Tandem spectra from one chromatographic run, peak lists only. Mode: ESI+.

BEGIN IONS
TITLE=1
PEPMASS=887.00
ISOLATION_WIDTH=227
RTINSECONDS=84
156.955 999
80.955 385
290.920 208
82.953 124
214.960 73
164.921 67
96.925 49
172.929 47
158.950 42
424.885 28
142.939 20
END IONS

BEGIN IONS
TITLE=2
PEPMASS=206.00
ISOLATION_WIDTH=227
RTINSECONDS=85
119.019 999
137.030 283
101.011 283
121.017 134
120.020 112
85.035 89
96.049 80
55.018 78
69.045 72
179.040 66
149.972 61
69.034 61
131.961 59
161.030 55
END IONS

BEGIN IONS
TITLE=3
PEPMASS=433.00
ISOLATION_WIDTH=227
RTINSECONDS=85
156.955 999
104.994 605
80.955 476
69.045 370
177.010 257
83.068 214
59.061 193
247.004 175
164.921 156
104.073 155
82.953 154
62.982 151
119.019 146
210.149 135
END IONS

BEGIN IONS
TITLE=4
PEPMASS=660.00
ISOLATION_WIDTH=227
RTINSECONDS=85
156.954 999
80.955 734
82.953 256
164.921 239
290.920 232
62.982 114
214.960 78
128.954 75
104.994 62
158.950 41
96.925 39
118.972 35
69.045 32
172.928 30
END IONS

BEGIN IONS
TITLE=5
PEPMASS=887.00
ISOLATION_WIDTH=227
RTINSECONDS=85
156.955 999
80.955 343
290.920 224
82.953 114
214.960 79
164.921 70
172.928 49
96.925 41
158.950 39
424.885 33
174.965 21
142.939 21
END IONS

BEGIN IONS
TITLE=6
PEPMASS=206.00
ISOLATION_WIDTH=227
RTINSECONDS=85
119.019 999
137.030 275
101.011 256
121.017 150
120.020 105
85.035 77
96.049 77
55.018 73
131.961 71
133.035 69
179.040 66
149.972 65
69.045 59
57.935 55
END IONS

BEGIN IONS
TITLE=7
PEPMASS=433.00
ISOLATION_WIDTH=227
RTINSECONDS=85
156.954 999
104.994 621
69.045 471
80.955 446
177.010 304
83.068 261
59.061 250
104.073 195
55.055 169
247.004 168
119.019 163
82.953 162
62.982 156
164.921 146
END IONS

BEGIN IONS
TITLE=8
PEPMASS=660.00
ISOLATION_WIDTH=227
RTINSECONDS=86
156.954 999
80.955 665
82.953 231
164.921 226
290.919 222
62.982 103
214.960 87
128.954 69
104.994 54
158.950 46
424.885 36
172.928 33
96.925 33
69.045 30
END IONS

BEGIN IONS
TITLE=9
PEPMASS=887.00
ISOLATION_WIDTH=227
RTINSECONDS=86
156.954 999
80.955 339
290.919 201
82.953 120
214.960 86
164.921 60
96.925 45
172.929 44
158.950 41
424.884 29
142.939 29
292.915 22
END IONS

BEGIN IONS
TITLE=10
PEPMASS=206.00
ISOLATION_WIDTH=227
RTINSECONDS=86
119.019 999
101.011 282
137.030 278
121.017 136
120.020 114
85.035 92
55.018 85
69.045 76
69.034 72
96.049 71
57.935 70
149.972 69
131.962 68
179.040 62
END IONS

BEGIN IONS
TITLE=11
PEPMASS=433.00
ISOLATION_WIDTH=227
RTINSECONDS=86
156.955 999
104.994 630
69.045 591
80.955 377
177.010 375
83.068 337
59.061 326
104.073 248
119.019 210
55.055 197
91.060 183
62.982 180
247.004 175
210.149 162
END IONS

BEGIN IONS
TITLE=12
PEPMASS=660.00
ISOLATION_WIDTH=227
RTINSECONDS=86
156.955 999
80.955 594
82.953 200
290.920 200
164.921 190
62.982 90
214.960 88
128.954 72
158.950 47
104.994 47
172.929 34
69.045 34
83.068 31
96.925 31
END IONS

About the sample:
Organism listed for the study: Air samples (PM2.5)
MS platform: Q Exactive HF-X
Preparation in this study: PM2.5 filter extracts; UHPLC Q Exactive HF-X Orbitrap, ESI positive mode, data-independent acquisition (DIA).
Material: PM2.5 air sample
Setting: ambient air, Maldives
Method: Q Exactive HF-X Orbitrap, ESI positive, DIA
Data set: MCOH LC-Orbitrap HRMS ESI+ POC Dataset
Tags: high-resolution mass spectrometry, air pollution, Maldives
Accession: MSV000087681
